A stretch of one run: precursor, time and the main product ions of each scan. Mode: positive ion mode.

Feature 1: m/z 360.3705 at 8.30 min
strong (>30%): 91.0546 268.3057 360.3697
medium (5-30%): 92.0585 105.0343 163.0782 269.3097

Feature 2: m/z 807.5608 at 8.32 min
strong (>30%): 807.5594
medium (5-30%): 283.2712 804.5334
weak (<5%): 89.0612 125.0002 133.0886 149.0630 177.1169 184.0781 284.2719 285.2796 311.3031 337.1093 495.3474 789.5649 790.5529 803.5227 805.3926 805.4976 805.5499

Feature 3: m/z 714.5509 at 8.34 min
strong (>30%): 283.2698
medium (5-30%): 89.0605 133.0876 284.2734
weak (<5%): 177.1159 697.5246 711.4851 714.5494

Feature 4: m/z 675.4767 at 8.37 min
strong (>30%): 675.4773
medium (5-30%): 337.1119 365.1440 673.4615
weak (<5%): 85.1011 125.0014 169.0298 283.2717 284.2743 285.2755 338.1165 366.1480 367.1194 445.3225 455.1729 489.3475 499.1948 533.3768 577.4034 621.4304 672.4517 672.9472

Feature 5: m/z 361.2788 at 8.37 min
strong (>30%): 91.0547 268.3057
medium (5-30%): 92.0581 105.0343 163.0794 164.0804 269.3096 337.2147
weak (<5%): 123.1166 151.0284 270.3093

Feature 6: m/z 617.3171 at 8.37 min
strong (>30%): 477.9980 540.0159 617.3182
medium (5-30%): 125.0017 179.0710 259.0388 269.1408 315.1038 331.1013 331.9597 389.1771 393.9782 401.2983 413.9842 415.9810 455.9962 476.0024 481.2637 558.0267 561.2557 614.4428 615.4465

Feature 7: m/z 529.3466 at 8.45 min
strong (>30%): 177.0578 223.0645 251.0603
medium (5-30%): 151.0767 169.0529 179.0733 195.0691 205.0532 207.0695 224.0680 241.0757 252.0627 269.0714 279.1277 297.1384 307.1245 313.2423 325.1350 393.2065
weak (<5%): 178.0614 233.0480 270.0747

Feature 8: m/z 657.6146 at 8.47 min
strong (>30%): 265.2584 311.3013
medium (5-30%): 135.1191 149.1348 247.2470 248.2510 266.2619 312.3047
weak (<5%): 95.0864 97.1020 111.1185 121.1031 123.1187 139.1140 163.1517 165.1662 177.1675 191.1837 313.3076

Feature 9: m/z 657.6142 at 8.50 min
strong (>30%): 265.2574 311.3007
medium (5-30%): 247.2470 248.2500 266.2615 312.3046
weak (<5%): 97.1013 111.1180 121.1020 125.1345 135.1189 149.1352 151.1500 163.1520 177.1679

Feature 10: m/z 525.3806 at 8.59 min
strong (>30%): 523.3676 525.3838
medium (5-30%): 211.0959 251.0592 313.2794
weak (<5%): 107.0870 109.1016 123.0823 147.1192 151.0772 161.0990 173.1353 184.0781 195.0668 217.1596 223.0620 245.1478 267.1242 269.0657 522.3558 522.6036 523.6132

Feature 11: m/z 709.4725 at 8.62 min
strong (>30%): 709.4735
medium (5-30%): 323.0919 337.1109 357.2679 365.1421 401.2952 706.4028 707.4182
weak (<5%): 279.0670 295.2326 311.3009 338.1133 366.1468 367.1186 393.3053 402.2975 437.2336 445.3203 463.2492 481.2608 707.5035 707.9250

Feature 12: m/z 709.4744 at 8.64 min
strong (>30%): 337.1112 709.4739
medium (5-30%): 323.0923 338.1147 357.2684 365.1411 401.2968 707.4151
weak (<5%): 279.0650 295.2299 339.1154 339.2586 358.2712 366.1473 393.3062 402.2989 419.2255 437.2347 445.3209 463.2510 706.3986 707.5119

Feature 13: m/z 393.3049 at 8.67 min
strong (>30%): 393.3060
medium (5-30%): 83.0867 107.0882 109.1022 121.1057 133.0977 145.1017 157.1026 159.1212 305.2542
weak (<5%): 95.0865 147.1162 190.1665

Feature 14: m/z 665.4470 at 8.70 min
strong (>30%): 665.4474
medium (5-30%): 279.0656 313.2404 357.2691 401.2969 437.2377 663.4739
weak (<5%): 146.9839 295.2312 311.3038 323.0964 337.1061 358.2692 375.2012 393.2077 419.2267 438.2378 481.2607 577.3939 662.4431 663.3970 663.9019

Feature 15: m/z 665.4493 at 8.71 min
strong (>30%): 665.4479
medium (5-30%): 279.0669 313.2429 357.2688 401.2983
weak (<5%): 133.0876 146.9854 235.0409 295.2312 314.2441 323.0914 339.2572 358.2724 375.2036 393.2082 419.2231 437.2352 481.2599 577.3910 663.4069 663.4745 663.9066

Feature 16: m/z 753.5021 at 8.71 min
strong (>30%): 753.5005
medium (5-30%): 323.0921 357.2691 401.2943
weak (<5%): 133.0886 184.0761 279.0654 295.2319 339.2580 367.1214 383.2901 402.2979 419.2236 437.2363 445.3228 446.3237 463.2541 481.2641 507.2749 750.4775 750.5427 751.5319

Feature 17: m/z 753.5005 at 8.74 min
strong (>30%): 753.5009
medium (5-30%): 323.0926 357.2689 401.2928 556.4647 570.4831
weak (<5%): 154.0907 172.1010 184.0753 279.0667 295.2285 339.2557 367.1186 402.2966 419.2229 437.2309 445.3202 463.2511 557.4721 571.4844 588.4941 751.5272

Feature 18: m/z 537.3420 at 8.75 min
strong (>30%): 311.2998 537.3423
medium (5-30%): 133.0869 177.1156 277.0762 312.3054 534.3754 535.3751 535.4024
weak (<5%): 89.0598 95.0507 95.0868 125.0002 163.0784 313.3009 321.2823 393.2067 395.2129 533.3786 535.3349

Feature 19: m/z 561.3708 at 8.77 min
strong (>30%): 311.2996 561.3704
medium (5-30%): 207.1372 312.3029 559.3502 559.8564
weak (<5%): 85.1043 89.0595 109.1022 133.0885 144.0776 156.1055 207.1066 235.1373 251.1302 267.2735 313.3044 333.1938 411.3673 455.1688 542.4380 558.3936

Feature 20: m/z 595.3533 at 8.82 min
strong (>30%): 595.3530
medium (5-30%): 539.2908
weak (<5%): 409.1523 465.2151 466.2220 483.2256 484.2320 521.2776 540.2936 541.2967 592.4126 593.3465 593.4727

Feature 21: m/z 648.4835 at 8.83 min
strong (>30%): 278.9948 337.1102
medium (5-30%): 87.0434 99.0804 108.0857 115.0766 117.0921 137.1076 157.1234 175.1360 184.0766 207.0068 232.9861 233.1777 335.0585 338.1141 645.4146 645.4916 646.4930
weak (<5%): 101.0964 250.9990 297.0045

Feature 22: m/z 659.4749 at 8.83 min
strong (>30%): 117.0920 157.1231 175.1355 233.1790 389.2565 447.2995 505.3421 563.3812 621.4312
medium (5-30%): 99.0808 115.0769 157.1061 186.1271 255.1587 313.2039 331.2146 371.2455 448.3009 506.3517 622.4333 643.4623 657.4693

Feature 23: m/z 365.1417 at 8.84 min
strong (>30%): 365.1413
medium (5-30%): 95.0877 105.0711 107.0837 131.0855 133.1046 145.1030 159.1196 161.1345 243.1035 264.2710 334.3149 335.3217
weak (<5%): 81.0693 109.1008 119.0864 123.1169 147.1212 149.1358 173.1331 199.1386 257.2301

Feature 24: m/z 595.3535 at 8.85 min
strong (>30%): 593.3385 595.3525
medium (5-30%): 537.2748 539.2914
weak (<5%): 133.0880 199.1348 261.0441 391.2125 459.3336 463.2017 465.2171 481.2081 482.2130 493.2472 493.2823 519.2682 538.2725 540.2946 592.4089

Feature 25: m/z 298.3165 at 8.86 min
strong (>30%): 298.3140
medium (5-30%): 88.0745 102.0941

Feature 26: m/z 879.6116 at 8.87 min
strong (>30%): 879.6113
medium (5-30%): 311.2999 312.3026
weak (<5%): 89.0599 133.0868 177.1143 313.3045 863.6010 875.5838 875.6587 876.5807 876.6680 877.5525

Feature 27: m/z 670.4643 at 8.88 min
strong (>30%): 670.4650
medium (5-30%): 407.2095 667.4503 667.5154 668.5231
weak (<5%): 115.0779 117.0911 157.1104 175.1366 215.0232 278.9924 331.2241 389.2552 408.2134 447.2989 487.1726 506.3456 543.2372 563.3847 617.3113 618.3158 668.4435

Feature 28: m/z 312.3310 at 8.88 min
strong (>30%): 312.3314
medium (5-30%): 88.0756 105.0347 149.0620
weak (<5%): 89.0794 150.0623 310.3170

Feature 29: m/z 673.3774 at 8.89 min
strong (>30%): 670.4640 670.9656 671.4701 673.3762
medium (5-30%): 407.2097 617.3162 669.9583
weak (<5%): 277.0740 279.1261 305.0721 311.2990 337.1076 365.1448 408.2120 543.2380 669.4589

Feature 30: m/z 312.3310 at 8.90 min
strong (>30%): 149.0615 312.3307
medium (5-30%): 88.0757 105.0347
weak (<5%): 77.0345 105.0132 150.0639 242.2856 270.2834 310.3150

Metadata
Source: Homo sapiens
Mass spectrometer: maXis
Preparation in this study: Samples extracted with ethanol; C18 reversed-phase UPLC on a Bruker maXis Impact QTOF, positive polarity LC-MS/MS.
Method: C18 RP-UPLC maXis Impact positive mode
Clinical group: healthy late preterm infant
Material: feces
MassIVE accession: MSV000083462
